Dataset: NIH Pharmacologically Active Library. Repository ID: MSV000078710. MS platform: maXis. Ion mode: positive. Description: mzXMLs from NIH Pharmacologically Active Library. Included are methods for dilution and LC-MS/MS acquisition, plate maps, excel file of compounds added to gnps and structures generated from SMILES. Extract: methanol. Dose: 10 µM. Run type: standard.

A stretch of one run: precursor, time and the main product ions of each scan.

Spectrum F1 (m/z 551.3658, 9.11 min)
#1 95.012,0.45
#2 122.106,0.42
#3 145.107,0.43
#4 149.129,0.41
#5 177.160,0.43
#6 199.139,0.43
#7 232.923,0.41
#8 245.220,0.42
#9 274.981,0.49
#10 297.323,0.41
#11 298.343,0.66
#12 311.203,0.41
#13 313.174,0.50
#14 424.772,0.47
#15 503.780,0.51
#16 508.352,0.74
#17 509.373,0.62
#18 511.110,0.48
#19 512.416,0.60
#20 548.479,0.48
#21 549.364,0.60
#22 551.360,1.00

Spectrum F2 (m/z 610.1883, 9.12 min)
#1 134.108,0.29
#2 149.041,0.65
#3 216.894,0.30
#4 221.081,1.00
#5 266.997,0.94
#6 281.053,0.74
#7 283.032,0.56
#8 285.007,0.50
#9 286.021,0.28
#10 299.056,0.36
#11 318.876,0.29
#12 344.970,0.32
#13 355.071,1.00
#14 356.066,0.47
#15 357.067,0.34
#16 359.034,0.41
#17 400.976,0.31
#18 401.978,0.46
#19 402.987,0.27
#20 415.034,0.36
#21 608.417,0.72
#22 608.474,0.41

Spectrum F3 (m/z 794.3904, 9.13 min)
#1 133.075,0.15
#2 134.092,0.15
#3 180.939,0.15
#4 182.074,0.14
#5 216.927,0.16
#6 218.883,0.16
#7 276.948,0.15
#8 277.187,0.14
#9 284.945,0.18
#10 293.123,0.14
#11 298.921,0.15
#12 306.983,0.14
#13 334.848,0.14
#14 439.201,0.15
#15 466.372,0.15
#16 505.296,0.16
#17 532.153,0.15
#18 533.301,0.14
#19 565.266,0.18
#20 736.487,0.16
#21 792.539,0.14
#22 794.384,1.00

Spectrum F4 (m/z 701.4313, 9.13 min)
#1 129.986,0.40
#2 158.958,0.70
#3 187.065,0.47
#4 195.088,0.36
#5 221.138,0.36
#6 226.952,1.00
#7 228.040,0.43
#8 228.137,0.35
#9 232.905,0.43
#10 258.147,0.38
#11 279.185,0.42
#12 311.294,0.36
#13 325.877,0.36
#14 376.192,0.35
#15 377.247,0.37
#16 545.249,0.35
#17 569.414,0.37
#18 585.451,0.34
#19 585.500,0.40
#20 648.388,0.34
#21 698.985,0.40
#22 701.432,0.73

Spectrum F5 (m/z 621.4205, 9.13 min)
#1 62.051,0.33
#2 71.973,0.22
#3 108.084,0.26
#4 274.842,0.26
#5 282.923,0.29
#6 284.811,0.22
#7 303.058,0.23
#8 369.321,0.22
#9 381.223,0.21
#10 385.213,0.22
#11 389.259,0.24
#12 394.195,0.23
#13 454.207,0.28
#14 510.298,0.33
#15 555.789,0.23
#16 566.329,0.37
#17 576.852,0.23
#18 579.365,0.23
#19 579.452,0.26
#20 598.818,0.22
#21 619.371,0.23
#22 621.416,1.00

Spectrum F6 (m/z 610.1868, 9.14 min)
#1 132.101,0.28
#2 135.008,0.28
#3 149.042,0.43
#4 221.085,0.66
#5 225.049,0.30
#6 239.095,0.64
#7 266.998,0.33
#8 281.048,0.48
#9 285.006,0.57
#10 286.011,0.39
#11 299.055,0.41
#12 301.061,0.32
#13 326.966,0.29
#14 355.069,1.00
#15 357.057,0.34
#16 358.071,0.34
#17 384.946,0.40
#18 400.984,0.46
#19 402.990,0.43
#20 523.237,0.33
#21 573.406,0.34
#22 608.417,0.54

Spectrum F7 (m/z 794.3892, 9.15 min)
#1 87.096,0.98
#2 134.096,0.77
#3 226.952,0.72
#4 227.194,0.77
#5 233.164,0.84
#6 272.124,1.00
#7 298.220,0.91
#8 306.896,0.74
#9 319.128,0.81
#10 327.705,0.74
#11 410.734,0.74
#12 459.324,0.75
#13 459.439,0.77
#14 478.790,0.79
#15 512.164,0.77
#16 524.832,0.91
#17 553.179,0.74
#18 578.867,0.86
#19 595.103,0.79
#20 667.266,0.89
#21 790.514,0.88
#22 791.499,0.86

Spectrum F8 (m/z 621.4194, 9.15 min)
#1 155.079,0.13
#2 158.960,0.18
#3 187.008,0.15
#4 231.038,0.16
#5 233.145,0.19
#6 279.139,0.16
#7 309.285,0.14
#8 315.053,0.13
#9 321.173,0.14
#10 338.351,0.14
#11 343.094,0.22
#12 360.183,0.14
#13 400.165,0.15
#14 530.437,0.14
#15 554.060,0.13
#16 566.350,0.23
#17 577.436,0.14
#18 577.479,0.17
#19 578.417,0.15
#20 618.133,0.13
#21 619.393,0.16
#22 621.414,1.00

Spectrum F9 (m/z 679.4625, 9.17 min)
#1 133.089,0.31
#2 147.109,0.26
#3 158.955,0.24
#4 273.116,0.37
#5 305.078,0.24
#6 327.066,0.27
#7 360.225,0.28
#8 416.803,0.33
#9 439.203,0.94
#10 495.266,1.00
#11 496.249,0.28
#12 496.277,0.25
#13 502.557,0.24
#14 507.338,0.30
#15 511.254,0.26
#16 551.331,0.91
#17 569.334,0.24
#18 578.772,0.33
#19 607.405,0.49
#20 669.423,0.26
#21 677.438,0.27
#22 677.947,0.27

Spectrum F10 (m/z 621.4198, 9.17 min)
#1 134.099,0.29
#2 178.152,0.33
#3 193.149,0.29
#4 242.960,0.37
#5 266.158,0.29
#6 304.106,0.30
#7 304.689,0.28
#8 311.282,0.29
#9 340.353,0.48
#10 358.357,0.32
#11 369.035,0.34
#12 398.161,0.32
#13 401.321,0.28
#14 463.767,0.33
#15 577.431,0.40
#16 579.458,0.46
#17 581.477,0.34
#18 593.759,0.38
#19 618.311,0.29
#20 618.374,0.42
#21 619.410,0.38
#22 621.423,1.00

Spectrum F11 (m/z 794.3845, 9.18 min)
#1 136.109,0.34
#2 157.908,0.30
#3 158.958,0.34
#4 161.073,0.37
#5 177.094,0.31
#6 210.120,0.30
#7 241.083,0.31
#8 261.123,0.39
#9 266.187,0.31
#10 277.217,0.34
#11 294.004,0.39
#12 338.937,0.30
#13 385.132,0.34
#14 394.856,0.39
#15 401.074,0.37
#16 458.778,0.30
#17 468.679,0.33
#18 505.359,0.33
#19 519.220,0.32
#20 560.252,0.35
#21 605.917,0.29
#22 794.377,1.00

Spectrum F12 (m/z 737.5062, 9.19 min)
#1 124.113,0.70
#2 161.118,0.69
#3 171.093,0.80
#4 226.942,0.54
#5 233.121,0.63
#6 233.176,0.81
#7 237.168,0.61
#8 274.203,0.53
#9 275.916,0.69
#10 302.175,0.59
#11 323.889,0.53
#12 329.176,0.60
#13 355.191,0.54
#14 368.270,0.53
#15 379.927,0.57
#16 419.183,0.77
#17 535.759,0.59
#18 541.329,0.53
#19 547.739,0.50
#20 658.391,0.51
#21 701.405,0.54
#22 737.500,1.00

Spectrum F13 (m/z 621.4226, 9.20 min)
#1 122.093,0.30
#2 163.105,0.29
#3 185.135,0.35
#4 197.976,0.40
#5 200.144,0.32
#6 223.822,0.28
#7 238.983,0.31
#8 287.163,0.39
#9 299.183,0.29
#10 311.304,0.31
#11 322.922,0.35
#12 340.352,0.49
#13 362.116,0.33
#14 418.344,0.42
#15 442.310,0.32
#16 468.209,0.29
#17 495.279,0.28
#18 581.477,0.32
#19 601.675,0.39
#20 618.549,0.29
#21 619.143,0.35
#22 621.414,1.00

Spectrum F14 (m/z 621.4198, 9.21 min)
#1 146.092,0.38
#2 190.920,0.28
#3 228.916,0.28
#4 234.923,0.26
#5 236.069,0.34
#6 236.148,0.29
#7 242.181,0.24
#8 260.811,0.26
#9 267.055,0.28
#10 270.877,0.24
#11 271.146,0.32
#12 340.360,0.29
#13 393.204,0.34
#14 398.133,0.27
#15 425.297,0.25
#16 454.210,0.23
#17 545.690,0.26
#18 578.335,0.36
#19 581.500,0.26
#20 584.377,0.28
#21 619.420,0.29
#22 621.424,1.00

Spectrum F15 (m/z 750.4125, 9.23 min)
#1 114.864,0.12
#2 126.961,0.12
#3 175.975,0.13
#4 184.915,0.12
#5 213.030,0.13
#6 265.957,0.12
#7 271.077,0.13
#8 326.902,0.14
#9 333.070,0.16
#10 415.004,0.14
#11 538.388,0.12
#12 573.206,0.12
#13 640.118,0.12
#14 655.335,0.16
#15 675.663,0.14
#16 693.232,0.12
#17 693.340,0.21
#18 695.337,0.27
#19 709.384,1.00
#20 710.384,0.85
#21 711.383,0.39
#22 712.380,0.44

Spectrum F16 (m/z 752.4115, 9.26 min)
#1 285.839,0.36
#2 301.916,0.41
#3 315.045,0.53
#4 319.032,0.53
#5 333.051,0.40
#6 342.205,0.44
#7 366.885,0.34
#8 411.327,0.41
#9 411.852,0.44
#10 448.679,0.35
#11 491.199,0.37
#12 518.984,0.38
#13 635.830,0.47
#14 653.329,0.37
#15 694.337,0.57
#16 695.355,0.65
#17 697.362,0.50
#18 709.383,1.00
#19 710.386,0.75
#20 711.365,0.96
#21 712.438,0.36
#22 749.573,0.43

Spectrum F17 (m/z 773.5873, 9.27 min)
#1 163.105,0.37
#2 164.120,0.34
#3 203.142,0.31
#4 215.124,0.49
#5 219.170,1.00
#6 220.174,0.49
#7 223.090,0.40
#8 303.183,0.36
#9 364.270,0.36
#10 405.166,0.39
#11 417.237,0.32
#12 459.259,0.50
#13 497.332,0.31
#14 546.705,0.35
#15 554.706,0.43
#16 574.283,0.36
#17 641.398,0.43
#18 642.820,0.29
#19 708.957,0.56
#20 714.517,0.37
#21 771.561,0.59
#22 773.584,0.59

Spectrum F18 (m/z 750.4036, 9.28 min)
#1 147.121,0.34
#2 265.191,0.40
#3 311.283,0.30
#4 383.364,0.43
#5 388.890,0.37
#6 449.138,0.40
#7 464.800,0.42
#8 546.733,0.65
#9 554.795,0.44
#10 571.249,0.32
#11 605.421,0.30
#12 673.445,0.30
#13 692.707,0.30
#14 693.317,0.30
#15 709.384,1.00
#16 710.380,0.48
#17 711.254,0.29
#18 711.374,0.73
#19 712.390,0.57
#20 724.372,0.41
#21 726.543,0.40
#22 730.594,0.40

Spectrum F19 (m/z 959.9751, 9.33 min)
#1 148.901,0.33
#2 214.916,1.00
#3 214.943,0.43
#4 234.960,0.33
#5 260.952,0.33
#6 275.989,0.31
#7 279.908,0.31
#8 300.896,0.33
#9 317.133,0.41
#10 317.672,0.31
#11 350.909,0.36
#12 362.881,0.33
#13 373.956,0.43
#14 402.857,0.30
#15 448.380,0.38
#16 625.618,0.30
#17 674.034,0.31
#18 792.355,0.40
#19 854.433,0.35
#20 860.576,0.36
#21 889.021,0.44
#22 906.639,0.33

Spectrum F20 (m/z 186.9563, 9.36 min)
#1 90.022,0.36
#2 99.966,0.26
#3 100.940,0.40
#4 100.954,0.33
#5 111.062,0.48
#6 113.961,0.45
#7 115.052,0.28
#8 115.961,0.49
#9 116.970,0.52
#10 123.956,0.48
#11 126.969,1.00
#12 127.968,0.50
#13 128.936,0.31
#14 128.965,0.45
#15 129.957,0.41
#16 139.989,0.33
#17 143.063,0.25
#18 147.916,0.40
#19 147.941,0.31
#20 174.111,0.37
#21 180.923,0.25
#22 184.118,0.42

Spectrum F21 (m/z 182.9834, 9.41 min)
#1 82.927,0.45
#2 89.946,0.50
#3 96.076,0.34
#4 97.969,1.00
#5 99.970,0.27
#6 100.926,0.43
#7 101.947,0.40
#8 113.961,0.26
#9 115.862,0.24
#10 115.978,0.10
#11 116.972,0.33
#12 118.948,0.39
#13 126.961,0.28
#14 128.949,0.25
#15 134.938,0.41
#16 138.910,0.34
#17 140.950,0.41
#18 145.028,0.16
#19 155.064,0.28
#20 167.919,0.22

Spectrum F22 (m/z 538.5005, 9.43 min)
#1 137.095,0.75
#2 180.843,0.64
#3 214.922,0.59
#4 232.929,0.67
#5 247.942,0.62
#6 297.316,0.78
#7 302.116,0.77
#8 330.771,0.62
#9 357.969,0.70
#10 360.768,0.72
#11 362.297,0.64
#12 363.792,0.59
#13 372.768,0.59
#14 405.891,0.62
#15 412.741,0.81
#16 424.489,1.00
#17 432.482,0.78
#18 438.805,0.72
#19 453.977,0.59
#20 461.750,0.77
#21 462.781,0.64
#22 509.896,0.70

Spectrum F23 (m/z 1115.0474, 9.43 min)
#1 72.002,0.11
#2 107.973,0.15
#3 112.086,0.18
#4 149.012,0.15
#5 150.992,0.15
#6 156.814,0.12
#7 176.015,0.14
#8 192.016,0.14
#9 192.908,0.17
#10 194.034,1.00
#11 196.030,0.56
#12 439.043,0.17
#13 564.722,0.14
#14 659.274,0.16
#15 731.444,0.11
#16 800.556,0.13
#17 839.004,0.11
#18 867.573,0.24
#19 886.992,0.11
#20 929.258,0.12
#21 964.888,0.11
#22 1069.683,0.12

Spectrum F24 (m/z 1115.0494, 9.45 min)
#1 97.990,0.12
#2 105.132,0.11
#3 140.087,0.12
#4 149.012,0.11
#5 176.805,0.10
#6 192.014,0.11
#7 193.124,0.13
#8 194.034,1.00
#9 195.037,0.13
#10 195.997,0.10
#11 196.031,0.35
#12 197.037,0.13
#13 202.012,0.14
#14 204.031,0.10
#15 261.052,0.11
#16 288.930,0.12
#17 333.018,0.11
#18 648.945,0.11
#19 724.088,0.10
#20 760.840,0.12
#21 826.871,0.10
#22 967.962,0.12

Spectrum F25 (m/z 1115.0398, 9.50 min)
#1 178.016,0.09
#2 186.896,0.12
#3 192.025,0.13
#4 193.869,0.08
#5 194.033,1.00
#6 195.039,0.26
#7 195.101,0.12
#8 196.032,0.53
#9 196.070,0.10
#10 197.030,0.10
#11 241.117,0.09
#12 572.352,0.09
#13 630.990,0.12
#14 768.159,0.09
#15 770.494,0.12
#16 822.481,0.08
#17 825.973,0.15
#18 828.451,0.13
#19 847.789,0.09
#20 860.873,0.11
#21 891.663,0.11
#22 970.968,0.09

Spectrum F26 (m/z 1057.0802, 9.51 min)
#1 132.907,0.26
#2 136.070,1.00
#3 144.925,0.26
#4 274.064,0.47
#5 440.862,0.42
#6 638.703,0.39
#7 679.039,0.34
#8 778.732,0.22
#9 789.986,0.22
#10 825.000,0.36
#11 857.435,0.17
#12 857.496,0.23
#13 857.658,0.14
#14 868.059,0.29
#15 876.395,0.07
#16 898.774,0.26
#17 899.627,0.18
#18 919.858,0.38
#19 921.988,0.31
#20 923.042,0.31
#21 925.275,0.27
#22 943.993,0.37

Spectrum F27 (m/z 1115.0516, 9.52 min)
#1 101.002,0.15
#2 101.934,0.17
#3 105.897,0.09
#4 117.878,0.12
#5 118.916,0.15
#6 163.980,0.10
#7 168.817,0.15
#8 176.017,0.14
#9 193.974,0.11
#10 194.032,1.00
#11 195.033,0.25
#12 195.093,0.12
#13 196.030,0.65
#14 196.131,0.12
#15 204.031,0.11
#16 254.717,0.11
#17 594.297,0.10
#18 815.447,0.14
#19 843.582,0.10
#20 880.548,0.15
#21 967.554,0.10
#22 1007.969,0.13

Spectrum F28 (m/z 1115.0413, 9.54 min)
#1 61.993,0.14
#2 84.036,0.15
#3 162.011,0.12
#4 176.028,0.19
#5 179.150,0.12
#6 193.085,0.12
#7 194.033,1.00
#8 194.096,0.13
#9 195.033,0.32
#10 196.033,0.87
#11 197.030,0.13
#12 204.022,0.14
#13 206.029,0.14
#14 223.991,0.16
#15 777.821,0.12
#16 783.850,0.13
#17 791.565,0.14
#18 900.971,0.13
#19 965.505,0.13
#20 967.937,0.14
#21 982.263,0.15
#22 986.735,0.13

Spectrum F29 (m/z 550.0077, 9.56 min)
#1 95.004,0.47
#2 115.958,1.00
#3 117.960,0.54
#4 156.983,0.47
#5 165.939,0.52
#6 184.228,0.62
#7 299.926,0.95
#8 314.208,0.51
#9 351.744,0.62
#10 361.949,0.55
#11 364.338,0.49
#12 370.982,0.54
#13 388.325,0.53
#14 392.336,0.59
#15 425.728,0.53
#16 440.737,0.61
#17 446.392,0.54
#18 453.938,0.55
#19 454.265,0.66
#20 456.278,0.62
#21 464.267,0.70
#22 545.946,0.54

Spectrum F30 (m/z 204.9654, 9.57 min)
#1 100.066,0.55
#2 100.934,1.00
#3 115.961,0.35
#4 116.949,0.34
#5 125.965,0.49
#6 128.949,0.17
#7 144.918,0.37
#8 145.057,0.38
#9 151.986,0.49
#10 152.950,0.41
#11 166.919,0.40
#12 196.904,0.34

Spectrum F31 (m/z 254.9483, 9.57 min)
#1 86.123,0.38
#2 132.906,0.43
#3 132.958,0.28
#4 154.940,0.50
#5 160.933,0.38
#6 165.897,0.32
#7 167.915,0.51
#8 168.919,0.76
#9 183.911,1.00
#10 184.115,0.35
#11 185.923,0.38
#12 187.923,0.40
#13 195.906,0.45
#14 201.921,0.50
#15 208.922,0.36
#16 208.953,0.54
#17 212.133,0.42
#18 214.937,0.35
#19 216.908,0.46
#20 216.937,0.41
#21 234.957,0.60
#22 236.050,0.26

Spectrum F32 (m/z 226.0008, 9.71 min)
#1 88.933,0.49
#2 100.928,0.39
#3 101.946,0.41
#4 104.954,0.48
#5 105.931,0.41
#6 111.966,0.53
#7 116.925,0.58
#8 118.937,0.51
#9 119.085,0.41
#10 120.951,0.40
#11 128.951,0.69
#12 138.963,1.00
#13 145.929,0.54
#14 160.936,0.42
#15 168.892,0.61
#16 170.908,0.53
#17 177.915,0.86
#18 179.056,0.46
#19 184.947,0.71
#20 184.969,0.46
#21 185.029,0.41
#22 190.827,0.52

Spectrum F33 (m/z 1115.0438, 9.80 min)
#1 148.990,0.16
#2 160.913,0.12
#3 166.023,0.15
#4 192.014,0.13
#5 194.031,1.00
#6 195.033,0.10
#7 196.033,0.42
#8 197.035,0.11
#9 198.107,0.11
#10 456.976,0.18
#11 573.701,0.12
#12 673.863,0.17
#13 774.516,0.24
#14 794.446,0.11
#15 831.686,0.13
#16 847.853,0.12
#17 885.362,0.16
#18 922.003,0.14
#19 943.956,0.15
#20 943.998,0.11
#21 1003.979,0.11
#22 1109.867,0.15

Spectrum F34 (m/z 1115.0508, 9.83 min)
#1 105.956,0.14
#2 108.079,0.17
#3 112.842,0.16
#4 130.905,0.17
#5 150.987,0.13
#6 160.908,0.22
#7 178.015,0.17
#8 192.019,0.15
#9 194.033,1.00
#10 195.040,0.14
#11 196.033,0.25
#12 216.993,0.15
#13 238.177,0.14
#14 411.750,0.17
#15 565.270,0.13
#16 570.549,0.14
#17 664.574,0.13
#18 832.605,0.14
#19 921.997,0.13
#20 964.127,0.15
#21 1002.800,0.14
#22 1003.557,0.15

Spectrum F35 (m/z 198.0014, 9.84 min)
#1 106.991,0.38
#2 107.028,0.34
#3 112.954,0.43
#4 116.977,0.80
#5 120.949,1.00
#6 121.947,0.52
#7 121.980,0.37
#8 127.055,0.66
#9 128.949,0.36
#10 133.944,0.45
#11 138.947,0.38
#12 138.966,0.27
#13 139.956,0.43
#14 148.918,0.27
#15 150.906,0.43
#16 153.948,0.31
#17 156.189,0.49
#18 156.970,0.27
#19 169.081,0.76
#20 174.968,0.49
#21 178.929,0.46
#22 184.842,0.26

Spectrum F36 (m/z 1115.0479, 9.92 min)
#1 70.975,0.31
#2 144.937,0.24
#3 192.022,0.26
#4 194.033,1.00
#5 195.026,0.30
#6 196.030,0.27
#7 197.033,0.19
#8 197.066,0.24
#9 213.995,0.21
#10 225.176,0.27
#11 569.789,0.24
#12 613.770,0.24
#13 627.391,0.22
#14 675.657,0.19
#15 748.603,0.19
#16 783.639,0.19
#17 836.826,0.17
#18 852.711,0.18
#19 921.997,0.22
#20 946.006,0.16
#21 960.126,0.25
#22 990.278,0.21

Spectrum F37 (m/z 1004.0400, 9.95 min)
#1 353.105,0.39
#2 427.311,0.46
#3 660.031,0.29
#4 688.893,0.05
#5 742.819,0.29
#6 806.587,0.15
#7 922.033,0.28
#8 943.985,1.00
#9 944.189,0.20
#10 966.613,0.20

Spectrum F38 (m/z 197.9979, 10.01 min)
#1 101.943,0.43
#2 120.952,0.33
#3 121.003,0.52
#4 121.931,0.45
#5 128.951,0.34
#6 130.006,0.14
#7 133.948,0.31
#8 135.941,0.48
#9 138.955,0.87
#10 140.959,0.31
#11 141.992,0.34
#12 156.961,1.00
#13 158.004,0.52
#14 158.891,0.16
#15 174.988,0.69
#16 184.092,0.40
